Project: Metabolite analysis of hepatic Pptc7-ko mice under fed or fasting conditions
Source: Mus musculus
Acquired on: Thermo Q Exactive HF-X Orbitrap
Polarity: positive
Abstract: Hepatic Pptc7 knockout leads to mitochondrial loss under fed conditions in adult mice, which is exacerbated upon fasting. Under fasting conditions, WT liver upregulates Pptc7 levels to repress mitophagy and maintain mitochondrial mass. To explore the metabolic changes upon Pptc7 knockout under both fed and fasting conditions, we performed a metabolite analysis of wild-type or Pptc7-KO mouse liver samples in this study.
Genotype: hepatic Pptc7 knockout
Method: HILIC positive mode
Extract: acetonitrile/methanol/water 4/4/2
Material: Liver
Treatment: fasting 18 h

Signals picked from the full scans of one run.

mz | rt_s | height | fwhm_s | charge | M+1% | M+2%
126.0661 | 1384 | 9.0e5 | 21 | - | - | -
279.1585 | 1384 | 7.5e5 | 17 | 1 | 20 | -
262.1293 | 1384 | 5.3e5 | 14 | - | - | -
268.1035 | 1384 | 5.0e5 | 12 | - | - | -
191.0923 | 1384 | 4.6e5 | 10 | - | - | -
177.1023 | 1384 | 3.6e5 | 6 | - | - | -
116.0707 | 1384 | 3.3e5 | 68 | - | - | -
243.1348 | 1385 | 1.2e6 | 14 | 1 | 18 | -
144.0654 | 1385 | 8.0e5 | 40 | - | - | -
200.0927 | 1386 | 1.1e6 | 9 | 1 | 9 | -
175.0975 | 1386 | 1.0e6 | 13 | - | - | -
124.0623 | 1386 | 4.7e5 | 19 | - | - | -
146.0711 | 1386 | 3.2e5 | 7 | - | - | -
147.0662 | 1386 | 3.1e5 | 3 | - | - | -
166.0847 | 1386 | 3.0e5 | 10 | - | - | -
114.0915 | 1386 | 4.3e5 | 13 | - | - | -
183.0873 | 1386 | 3.9e5 | 15 | - | - | -
97.0638 | 1387 | 2.0e6 | 27 | - | - | -
123.9967 | 1387 | 8.9e5 | 3 | - | - | -
120.0557 | 1388 | 2.8e6 | 8 | - | - | -
391.2833 | 1388 | 4.0e5 | 16 | - | - | -
168.0894 | 1388 | 2.7e5 | 14 | - | - | -
108.0640 | 1389 | 1.1e6 | 19 | - | - | -
100.0396 | 1389 | 1.1e6 | 10 | - | - | -
69.0453 | 1389 | 5.7e5 | 19 | - | - | -
168.0957 | 1390 | 9.4e5 | 19 | - | - | -
133.0632 | 1390 | 8.2e5 | 12 | - | - | -
100.0634 | 1390 | 2.3e6 | 7 | - | - | -
123.0555 | 1390 | 1.7e6 | 8 | - | - | -
126.0936 | 1390 | 7.7e5 | 7 | - | - | -
111.0666 | 1391 | 7.9e5 | 9 | - | - | -
124.0145 | 1391 | 3.0e5 | 6 | - | - | -
99.0793 | 1391 | 1.1e6 | 5 | - | - | -
123.9989 | 1391 | 1.1e6 | 6 | - | - | -
81.0925 | 1391 | 4.4e5 | 9 | - | - | -
126.0788 | 1391 | 2.9e5 | 18 | - | - | -
137.0819 | 1392 | 2.3e6 | 11 | - | - | -
138.1023 | 1392 | 1.5e6 | 20 | - | - | -
109.0762 | 1392 | 6.9e5 | 10 | - | - | -
112.0507 | 1393 | 2.6e6 | 15 | - | - | -
99.0798 | 1393 | 1.4e6 | 4 | - | - | -
111.0666 | 1393 | 8.6e5 | 9 | - | - | -
181.1080 | 1393 | 8.5e5 | 23 | - | - | -
139.0499 | 1393 | 2.9e5 | 13 | - | - | -
190.1084 | 1393 | 1.1e6 | 19 | - | - | -
102.0552 | 1393 | 4.7e5 | 17 | - | - | -
101.0348 | 1393 | 4.2e5 | 16 | - | - | -
113.0346 | 1393 | 3.4e5 | 15 | - | - | -
124.1767 | 1394 | 2.5e6 | 6 | - | - | -
147.0789 | 1394 | 2.5e6 | 18 | - | - | -
130.0497 | 1394 | 1.8e6 | 62 | - | - | -
153.1270 | 1394 | 8.9e5 | 39 | - | - | -
100.0634 | 1395 | 2.9e6 | 7 | - | - | -
135.1168 | 1395 | 3.3e5 | 56 | - | - | -
219.1348 | 1395 | 3.6e5 | 21 | - | - | -
93.0451 | 1396 | 2.5e6 | 39 | - | - | -
95.0607 | 1396 | 2.4e6 | 5 | - | - | -
134.0711 | 1396 | 1.9e6 | 21 | - | - | -
108.0559 | 1396 | 1.6e6 | 25 | - | - | -
97.0764 | 1396 | 1.5e6 | 3 | - | - | -
126.0936 | 1396 | 1.0e6 | 5 | - | - | -
129.0659 | 1396 | 9.4e5 | 46 | - | - | -
152.1054 | 1396 | 6.8e5 | 18 | - | - | -
106.0402 | 1396 | 6.2e5 | 3 | - | - | -
150.0790 | 1396 | 6.1e5 | 5 | - | - | -
173.0818 | 1396 | 6.1e5 | 3 | - | - | -
111.0554 | 1396 | 6.1e5 | 23 | - | - | -
221.1029 | 1396 | 5.3e5 | 19 | - | - | -
70.0657 | 1396 | 4.3e5 | 13 | - | - | -
148.0742 | 1396 | 4.0e5 | 8 | - | - | -
193.1081 | 1396 | 3.8e5 | 17 | - | - | -
104.0371 | 1396 | 3.7e5 | 12 | - | - | -
106.0529 | 1396 | 3.0e5 | 53 | - | - | -
136.0502 | 1396 | 2.8e5 | 18 | - | - | -
188.0926 | 1396 | 2.7e5 | 10 | - | - | -
108.0683 | 1398 | 2.3e6 | 4 | - | - | -
138.0659 | 1398 | 1.4e6 | 27 | - | - | -
109.0635 | 1398 | 3.8e5 | 23 | - | - | -
167.1059 | 1398 | 3.3e5 | 30 | - | - | -
155.1064 | 1398 | 2.9e5 | 10 | - | - | -
79.0296 | 1398 | 2.5e6 | 35 | - | - | -
92.0373 | 1398 | 2.2e6 | 19 | - | - | -
123.1674 | 1398 | 1.1e6 | 7 | - | - | -
152.0453 | 1398 | 8.0e5 | 11 | - | - | -
167.1118 | 1398 | 5.9e5 | 14 | - | - | -
95.0562 | 1398 | 5.8e5 | 12 | - | - | -
125.0347 | 1398 | 2.6e5 | 15 | - | - | -
165.0768 | 1400 | 1.6e6 | 24 | - | - | -
178.1084 | 1400 | 3.1e6 | 33 | - | - | -
126.0936 | 1400 | 1.3e6 | 5 | - | - | -
126.0873 | 1400 | 5.4e5 | 17 | - | - | -
69.0534 | 1400 | 4.0e5 | 17 | - | - | -
136.0757 | 1400 | 3.7e5 | 11 | - | - | -
67.0422 | 1400 | 2.7e5 | 15 | - | - | -
123.0557 | 1401 | 1.0e6 | 9 | - | - | -
124.0144 | 1402 | 3.7e5 | 4 | - | - | -
123.1041 | 1402 | 4.1e5 | 20 | - | - | -
156.0765 | 1403 | 2.5e6 | 17 | 1 | 10 | -
126.0937 | 1403 | 1.4e6 | 7 | - | - | -
124.4258 | 1403 | 1.1e6 | 3 | - | - | -
162.0897 | 1403 | 1.1e6 | 7 | - | - | -
256.2628 | 1403 | 4.9e5 | 25 | - | - | -
97.0764 | 1403 | 1.1e6 | 3 | - | - | -
100.0634 | 1404 | 3.5e6 | 4 | - | - | -
72.0688 | 1404 | 1.1e6 | 28 | - | - | -
141.0848 | 1404 | 6.4e5 | 21 | - | - | -
150.1022 | 1404 | 6.0e5 | 23 | - | - | -
86.0434 | 1404 | 3.8e5 | 11 | - | - | -
151.1112 | 1404 | 3.0e5 | 11 | - | - | -
123.9964 | 1405 | 3.0e6 | 3 | - | - | -
122.9899 | 1405 | 2.1e6 | 3 | - | - | -
82.0044 | 1405 | 5.5e5 | 3 | - | - | -
123.3848 | 1405 | 2.9e5 | 10 | - | - | -
83.0608 | 1405 | 3.1e6 | 8 | - | - | -
83.0500 | 1407 | 9.4e5 | 13 | - | - | -
150.0660 | 1407 | 7.6e5 | 27 | - | - | -
122.0477 | 1407 | 5.9e5 | 6 | - | - | -
97.0652 | 1408 | 2.8e5 | 20 | - | - | -
124.4260 | 1408 | 1.1e6 | 5 | - | - | -
123.7490 | 1408 | 1.0e6 | 5 | - | - | -
123.4142 | 1408 | 8.0e5 | 6 | - | - | -
122.7458 | 1408 | 7.3e5 | 5 | - | - | -
100.0396 | 1409 | 2.8e6 | 36 | - | - | -
95.0563 | 1409 | 9.4e5 | 18 | - | - | -
136.0757 | 1409 | 2.7e5 | 23 | - | - | -
122.0590 | 1409 | 2.6e5 | 6 | - | - | -
124.1767 | 1409 | 3.0e6 | 4 | 1 | 6 | -
123.1678 | 1409 | 2.4e6 | 4 | - | - | -
123.9992 | 1409 | 9.5e5 | 4 | - | - | -
82.1012 | 1409 | 5.9e5 | 5 | - | - | -
122.0713 | 1410 | 1.5e6 | 5 | - | - | -
97.0764 | 1410 | 1.3e6 | 5 | - | - | -
123.0557 | 1410 | 1.0e6 | 6 | - | - | -
175.0975 | 1410 | 9.3e5 | 2 | - | - | -
160.0742 | 1410 | 7.2e5 | 6 | - | - | -
147.0662 | 1410 | 4.8e5 | 9 | - | - | -
146.0711 | 1410 | 2.9e5 | 7 | - | - | -
96.0686 | 1411 | 1.2e6 | 4 | - | - | -
106.0402 | 1411 | 6.1e5 | 7 | - | - | -
148.0742 | 1411 | 3.4e5 | 4 | - | - | -
105.0449 | 1412 | 9.1e5 | 10 | - | - | -
121.0762 | 1412 | 2.9e5 | 3 | - | - | -
83.0500 | 1413 | 9.1e5 | 9 | - | - | -
136.0502 | 1414 | 2.9e5 | 11 | - | - | -
121.1012 | 1415 | 3.0e5 | 41 | - | - | -
124.1767 | 1417 | 2.1e6 | 8 | - | - | -
82.0420 | 1417 | 2.7e5 | 3 | - | - | -
126.0935 | 1419 | 6.9e5 | 2 | - | - | -
97.0399 | 1419 | 6.4e5 | 107 | - | - | -
85.0289 | 1419 | 5.2e5 | 95 | - | - | -
124.1121 | 1419 | 3.4e5 | 9 | - | - | -
123.0075 | 1419 | 2.9e5 | 10 | - | - | -
125.0346 | 1419 | 2.7e5 | 26 | - | - | -
124.0618 | 1421 | 3.5e5 | 5 | - | - | -
123.0442 | 1421 | 2.7e5 | 36 | - | - | -
83.0500 | 1422 | 8.4e5 | 5 | - | - | -
83.0608 | 1422 | 2.3e6 | 6 | - | - | -
111.0790 | 1422 | 1.4e6 | 9 | - | - | -
98.0478 | 1424 | 3.3e6 | 4 | - | - | -
125.0840 | 1424 | 3.5e6 | 5 | - | - | -
123.0557 | 1424 | 8.9e5 | 16 | - | - | -
147.0662 | 1424 | 2.8e5 | 5 | - | - | -
123.1169 | 1425 | 4.2e5 | 29 | - | - | -
124.4261 | 1425 | 8.2e5 | 6 | - | - | -
101.0600 | 1428 | 7.3e5 | 21 | - | - | -
68.0501 | 1429 | 3.3e6 | 5 | - | - | -
100.0396 | 1429 | 2.2e6 | 25 | - | - | -
79.0296 | 1429 | 2.1e6 | 7 | - | - | -
95.0243 | 1429 | 7.8e5 | 30 | - | - | -
124.0615 | 1429 | 2.8e5 | 5 | - | - | -
82.0486 | 1429 | 1.2e6 | 5 | - | - | -
126.0936 | 1429 | 8.1e5 | 7 | - | - | -
83.0608 | 1431 | 3.1e6 | 6 | - | - | -
93.0451 | 1431 | 2.2e6 | 5 | - | - | -
84.0561 | 1431 | 1.6e6 | 14 | - | - | -
95.0607 | 1431 | 1.2e6 | 8 | - | - | -
124.0145 | 1431 | 4.4e5 | 5 | - | - | -
122.9897 | 1431 | 1.9e6 | 2 | - | - | -
123.9962 | 1431 | 1.7e6 | 2 | - | - | -
82.1012 | 1431 | 7.1e5 | 5 | - | - | -
82.0043 | 1431 | 5.5e5 | 2 | - | - | -
123.1504 | 1432 | 4.1e5 | 4 | - | - | -
124.1594 | 1432 | 4.1e5 | 6 | - | - | -
123.7492 | 1432 | 8.0e5 | 3 | - | - | -
124.4260 | 1432 | 7.4e5 | 3 | - | - | -
122.7455 | 1432 | 7.1e5 | 3 | - | - | -
79.0296 | 1435 | 2.1e6 | 30 | - | - | -
104.0371 | 1435 | 5.4e5 | 9 | - | - | -
69.0453 | 1435 | 3.6e5 | 3 | - | - | -
203.1116 | 1435 | 2.7e5 | 15 | - | - | -
68.0501 | 1437 | 2.9e6 | 15 | - | - | -
83.0608 | 1437 | 2.7e6 | 7 | 1 | 6 | -
95.0607 | 1437 | 1.9e6 | 5 | - | - | -
148.0866 | 1437 | 1.3e6 | 2 | - | - | -
105.0449 | 1437 | 1.3e6 | 3 | - | - | -
122.0713 | 1437 | 1.2e6 | 2 | - | - | -
96.0686 | 1437 | 1.0e6 | 3 | - | - | -
121.0634 | 1437 | 1.0e6 | 6 | - | - | -
160.0741 | 1437 | 8.0e5 | 3 | - | - | -
106.0402 | 1437 | 7.8e5 | 2 | - | - | -
